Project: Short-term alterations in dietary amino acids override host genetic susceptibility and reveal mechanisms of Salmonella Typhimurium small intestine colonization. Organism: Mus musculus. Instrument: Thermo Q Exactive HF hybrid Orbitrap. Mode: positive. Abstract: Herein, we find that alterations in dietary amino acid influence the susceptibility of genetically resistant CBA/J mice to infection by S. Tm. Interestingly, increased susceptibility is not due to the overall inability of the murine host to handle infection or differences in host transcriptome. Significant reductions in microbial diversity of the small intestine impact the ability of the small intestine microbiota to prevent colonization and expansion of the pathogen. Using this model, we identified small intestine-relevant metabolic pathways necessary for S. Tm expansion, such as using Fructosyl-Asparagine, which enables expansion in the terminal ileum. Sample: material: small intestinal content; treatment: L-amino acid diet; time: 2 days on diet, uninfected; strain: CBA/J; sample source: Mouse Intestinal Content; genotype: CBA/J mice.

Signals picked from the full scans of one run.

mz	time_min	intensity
251.0954	9.09	1.1e6
191.0663	9.10	3.8e6
500.9244	9.10	7.9e5
521.2956	9.10	6.7e5
269.1060	9.10	2.3e6
290.1040	9.10	5.5e5
440.2251	9.10	1.2e6
333.1403	9.10	5.9e5
398.2033	9.11	4.4e5
375.2237	9.11	2.5e6
188.1156	9.11	7.4e5
440.1762	9.12	2.9e6
157.0801	9.12	1.2e6
444.2815	9.12	4.5e5
814.2819	9.13	5.9e5
388.2300	9.13	5.2e5
527.1582	9.13	1.9e6
220.0928	9.13	1.6e6
189.1710	9.14	7.6e5
772.2713	9.14	7.2e5
343.1233	9.14	5.8e5
347.2288	9.15	3.6e6
459.2923	9.15	1.2e6
505.1762	9.15	4.8e5
325.1128	9.15	1.0e6
554.8129	9.15	6.0e5
241.0488	9.15	5.9e5
205.1547	9.16	7.7e5
374.2396	9.16	4.8e5
329.1566	9.16	1.7e6
235.0924	9.16	1.3e6
74.0964	9.17	3.5e6
418.2658	9.17	3.3e6
554.3113	9.17	1.2e6
747.3879	9.17	9.8e5
157.0739	9.17	7.3e5
517.7667	9.17	4.8e5
95.0606	9.17	4.6e5
176.1161	9.17	1.4e6
158.0924	9.17	5.9e5
111.0552	9.17	5.6e5
83.0608	9.17	4.4e5
265.2386	9.18	5.7e5
679.2875	9.18	6.2e5
74.0964	9.19	3.3e6
158.0924	9.20	1.4e6
263.0873	9.20	2.9e6
130.0975	9.20	2.4e6
417.1600	9.20	1.6e6
116.0705	9.21	1.4e6
255.1073	9.21	8.2e5
70.0651	9.21	4.7e5
598.7986	9.21	5.4e5
505.1379	9.21	5.0e5
176.1161	9.22	3.8e6
158.0924	9.22	1.6e6
591.2717	9.22	5.6e5
70.0651	9.22	5.5e5
197.1009	9.22	5.5e5
130.0975	9.22	3.0e6
251.0695	9.22	1.8e6
292.1137	9.22	7.2e5
174.5336	9.22	4.5e5
331.0262	9.23	1.3e6
175.7073	9.23	4.8e5
523.3422	9.23	9.1e5
320.1087	9.24	6.7e5
74.0964	9.24	3.5e6
260.1717	9.24	6.5e5
677.3407	9.25	8.0e5
175.1148	9.25	1.7e6
400.1448	9.25	9.1e5
1015.5075	9.25	5.5e5
130.0976	9.26	2.2e6
433.2040	9.27	5.9e5
157.0802	9.28	1.2e6
571.9788	9.28	4.9e5
572.3131	9.30	5.7e5
220.0928	9.30	5.5e5
857.4643	9.31	6.5e5
276.1190	9.32	1.5e6
333.2131	9.32	1.1e6
503.2823	9.32	6.0e5
568.2838	9.33	7.4e5
288.1189	9.33	4.9e5
342.1394	9.34	6.6e5
360.2240	9.34	5.9e5
235.0925	9.35	2.4e6
247.1038	9.35	1.5e6
329.1931	9.35	1.4e6
733.3622	9.35	5.4e5
278.1234	9.36	9.4e5
280.1391	9.36	5.1e5
289.1506	9.36	4.4e5
328.1390	9.36	5.1e5
301.1506	9.37	1.1e6
310.6704	9.37	4.6e5
244.1656	9.39	2.2e6
417.1867	9.39	5.5e5
129.1022	9.40	1.5e6
